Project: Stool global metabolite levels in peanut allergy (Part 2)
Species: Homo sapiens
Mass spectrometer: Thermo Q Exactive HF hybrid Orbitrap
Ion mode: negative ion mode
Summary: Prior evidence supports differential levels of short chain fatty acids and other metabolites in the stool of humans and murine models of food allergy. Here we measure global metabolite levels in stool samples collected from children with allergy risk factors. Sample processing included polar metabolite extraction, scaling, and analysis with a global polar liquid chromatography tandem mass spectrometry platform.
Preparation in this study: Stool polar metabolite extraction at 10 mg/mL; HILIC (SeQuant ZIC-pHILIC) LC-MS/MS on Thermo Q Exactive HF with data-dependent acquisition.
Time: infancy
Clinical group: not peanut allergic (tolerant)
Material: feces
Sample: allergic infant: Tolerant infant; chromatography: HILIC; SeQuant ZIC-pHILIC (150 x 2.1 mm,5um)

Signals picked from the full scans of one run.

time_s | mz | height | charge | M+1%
433 | 129.0549 | 4.7e4 | - | -
433 | 230.0665 | 3.9e4 | - | -
433 | 135.0442 | 3.7e4 | - | -
433 | 92.0241 | 3.7e4 | - | -
433 | 455.1782 | 3.5e4 | - | -
434 | 339.0929 | 2.0e5 | 1 | 15
434 | 177.0762 | 1.5e5 | - | -
434 | 336.1298 | 7.8e4 | - | -
434 | 357.2505 | 6.9e4 | - | -
434 | 321.0825 | 6.5e4 | - | -
434 | 331.1618 | 6.4e4 | - | -
434 | 89.0078 | 6.1e4 | - | -
434 | 181.0500 | 5.9e4 | - | -
434 | 493.0989 | 5.8e4 | - | -
434 | 135.0581 | 5.8e4 | - | -
434 | 257.1392 | 5.3e4 | - | -
434 | 246.0453 | 5.2e4 | - | -
434 | 299.1133 | 5.1e4 | - | -
434 | 129.0912 | 5.0e4 | - | -
434 | 103.9978 | 4.3e4 | - | -
434 | 127.0393 | 4.0e4 | - | -
434 | 341.0669 | 3.7e4 | - | -
434 | 160.5609 | 3.7e4 | - | -
434 | 114.0552 | 3.6e4 | - | -
436 | 87.0076 | 2.6e5 | - | -
436 | 121.0286 | 1.7e5 | - | -
436 | 165.0219 | 1.2e5 | - | -
436 | 480.2196 | 1.2e5 | 1 | 30
436 | 358.1982 | 1.0e5 | - | -
436 | 96.9687 | 8.5e4 | - | -
436 | 179.0553 | 7.9e4 | - | -
436 | 113.0234 | 7.8e4 | - | -
436 | 92.0422 | 7.4e4 | - | -
436 | 244.1303 | 7.3e4 | - | -
436 | 89.0382 | 6.4e4 | - | -
436 | 158.0453 | 5.9e4 | - | -
436 | 115.0391 | 5.8e4 | - | -
436 | 249.0615 | 4.9e4 | - | -
436 | 114.9354 | 4.8e4 | - | -
436 | 136.0274 | 4.7e4 | - | -
436 | 212.0560 | 4.6e4 | - | -
436 | 179.0380 | 4.5e4 | - | -
436 | 334.1142 | 4.4e4 | - | -
436 | 146.0452 | 4.3e4 | - | -
436 | 129.0185 | 3.9e4 | - | -
436 | 171.0655 | 3.9e4 | - | -
436 | 94.9961 | 3.8e4 | - | -
436 | 199.0187 | 3.7e4 | - | -
436 | 117.0184 | 3.5e4 | - | -
437 | 71.0127 | 2.6e5 | - | -
437 | 128.0345 | 1.5e5 | - | -
437 | 251.0771 | 1.4e5 | - | -
437 | 226.0827 | 1.3e5 | - | -
437 | 189.0400 | 1.2e5 | - | -
437 | 235.0820 | 1.1e5 | - | -
437 | 231.1234 | 9.3e4 | - | -
437 | 207.0504 | 8.6e4 | - | -
437 | 403.1718 | 8.1e4 | - | -
437 | 414.1615 | 8.0e4 | - | -
437 | 200.0557 | 8.0e4 | - | -
437 | 188.0923 | 7.2e4 | - | -
437 | 156.0660 | 6.8e4 | - | -
437 | 275.7717 | 6.5e4 | - | -
437 | 245.0272 | 6.3e4 | - | -
437 | 141.0186 | 6.2e4 | - | -
437 | 263.0770 | 6.1e4 | - | -
437 | 245.0663 | 5.9e4 | - | -
437 | 125.0233 | 5.8e4 | - | -
437 | 449.2321 | 5.7e4 | - | -
437 | 185.0925 | 5.6e4 | - | -
437 | 215.1032 | 5.5e4 | - | -
437 | 193.0170 | 5.5e4 | - | -
437 | 429.2065 | 5.4e4 | - | -
437 | 178.5950 | 4.6e4 | - | -
437 | 227.0669 | 4.4e4 | - | -
437 | 189.0764 | 4.3e4 | - | -
437 | 110.0349 | 4.3e4 | - | -
437 | 277.0927 | 4.3e4 | - | -
437 | 72.9919 | 4.2e4 | - | -
437 | 116.0344 | 4.2e4 | - | -
437 | 197.0563 | 3.9e4 | - | -
437 | 94.9625 | 3.7e4 | - | -
437 | 268.9972 | 3.4e4 | - | -
438 | 161.0075 | 2.7e5 | - | -
438 | 161.0825 | 1.8e5 | - | -
438 | 205.0889 | 1.4e5 | - | -
438 | 222.0616 | 1.1e5 | - | -
438 | 91.0542 | 8.4e4 | - | -
438 | 90.0266 | 8.1e4 | - | -
438 | 197.0216 | 6.6e4 | - | -
438 | 85.0285 | 6.0e4 | - | -
438 | 89.0083 | 5.9e4 | - | -
438 | 112.0395 | 4.4e4 | - | -
438 | 406.1828 | 3.7e4 | - | -
438 | 257.0336 | 3.7e4 | - | -
440 | 91.0231 | 9.2e4 | - | -
440 | 135.0442 | 5.8e4 | - | -
440 | 125.0237 | 5.7e4 | - | -
440 | 96.9763 | 5.4e4 | - | -
440 | 145.0498 | 4.4e4 | - | -
441 | 161.0086 | 2.1e5 | - | -
441 | 254.1225 | 9.8e4 | - | -
441 | 129.0186 | 6.1e4 | - | -
441 | 166.9568 | 4.8e4 | - | -
441 | 115.0392 | 4.7e4 | - | -
441 | 89.0388 | 4.3e4 | - | -
441 | 94.9630 | 3.8e4 | - | -
442 | 204.9826 | 1.4e5 | - | -
442 | 179.0556 | 5.6e4 | - | -
442 | 103.9979 | 5.3e4 | - | -
442 | 371.2191 | 3.9e4 | - | -
444 | 413.6600 | 1.7e5 | 1 | 18
444 | 275.4376 | 1.3e5 | - | -
444 | 199.1698 | 1.3e5 | - | -
444 | 828.3275 | 8.0e4 | 1 | 61
444 | 375.1768 | 6.4e4 | - | -
444 | 114.5511 | 5.5e4 | - | -
444 | 116.0707 | 5.4e4 | - | -
444 | 205.1151 | 4.9e4 | 2 | 42
444 | 151.0604 | 3.8e4 | - | -
444 | 413.1568 | 3.6e4 | - | -
444 | 300.1452 | 3.6e4 | - | -
444 | 141.0187 | 3.5e4 | - | -
445 | 107.0493 | 6.7e4 | - | -
445 | 120.0495 | 6.1e4 | - | -
445 | 218.1030 | 5.7e4 | - | -
445 | 402.1337 | 5.6e4 | - | -
445 | 151.0255 | 4.7e4 | - | -
445 | 172.0067 | 4.5e4 | - | -
445 | 150.0553 | 3.8e4 | - | -
445 | 131.0343 | 3.7e4 | - | -
447 | 90.9702 | 2.2e5 | - | -
447 | 121.5590 | 1.2e5 | - | -
447 | 136.4072 | 6.0e4 | - | -
447 | 426.1887 | 5.0e4 | 1 | 45
447 | 309.1202 | 4.0e4 | - | -
447 | 237.0727 | 3.6e4 | - | -
448 | 143.0706 | 1.7e5 | - | -
448 | 183.1021 | 1.6e5 | 1 | 10
448 | 210.0251 | 1.5e5 | - | -
448 | 201.0876 | 1.5e5 | - | -
448 | 119.0339 | 4.9e4 | - | -
448 | 200.5628 | 4.6e4 | - | -
448 | 172.0719 | 4.3e4 | - | -
448 | 326.0727 | 3.8e4 | - | -
448 | 386.0940 | 3.6e4 | - | -
448 | 152.0017 | 3.5e4 | - | -
448 | 411.2384 | 3.4e4 | - | -
450 | 267.0832 | 2.0e5 | - | -
450 | 259.1184 | 1.5e5 | 1 | 11
450 | 347.1457 | 1.4e5 | - | -
450 | 244.0321 | 6.9e4 | - | -
450 | 328.0882 | 5.3e4 | - | -
450 | 368.0826 | 4.9e4 | - | -
450 | 298.0776 | 4.3e4 | - | -
450 | 254.0518 | 3.6e4 | - | -
451 | 146.9652 | 2.2e5 | - | -
451 | 129.0548 | 5.2e4 | - | -
453 | 198.0879 | 5.3e4 | - | -
453 | 153.0386 | 4.2e4 | - | -
453 | 247.0569 | 3.5e4 | - | -
454 | 130.0602 | 7.2e4 | - | -
454 | 261.0838 | 6.4e4 | - | -
454 | 129.0549 | 5.0e4 | - | -
454 | 205.0646 | 4.8e4 | - | -
454 | 219.0769 | 3.8e4 | - | -
454 | 172.0723 | 3.5e4 | - | -
454 | 239.0670 | 3.4e4 | - | -
456 | 355.0992 | 6.8e4 | - | -
456 | 215.0822 | 5.3e4 | - | -
456 | 455.1714 | 4.4e4 | - | -
456 | 114.9354 | 3.7e4 | - | -
457 | 115.0755 | 2.1e5 | - | -
457 | 185.0450 | 2.0e5 | - | -
457 | 100.0518 | 7.2e4 | - | -
457 | 184.0609 | 5.8e4 | - | -
457 | 116.0345 | 5.4e4 | - | -
457 | 259.0820 | 4.5e4 | - | -
457 | 247.0682 | 4.3e4 | - | -
457 | 258.0980 | 3.9e4 | - | -
458 | 292.1037 | 1.8e5 | 1 | 15
458 | 201.1128 | 1.5e5 | - | -
458 | 190.0715 | 1.1e5 | - | -
458 | 291.0946 | 9.7e4 | - | -
458 | 196.0723 | 8.7e4 | - | -
458 | 75.0077 | 6.5e4 | - | -
458 | 157.0500 | 6.4e4 | - | -
458 | 127.0392 | 4.4e4 | - | -
458 | 320.0775 | 3.6e4 | - | -
460 | 245.1392 | 2.1e5 | 1 | 12
460 | 454.1678 | 2.0e5 | - | -
460 | 122.0651 | 1.5e5 | - | -
460 | 209.0484 | 6.8e4 | - | -
460 | 147.0653 | 6.6e4 | - | -
460 | 368.0838 | 4.3e4 | - | -
460 | 257.0776 | 3.6e4 | - | -
460 | 154.0464 | 3.5e4 | - | -
461 | 133.0499 | 1.0e5 | - | -
461 | 130.1125 | 7.7e4 | - | -
461 | 173.0085 | 5.7e4 | - | -
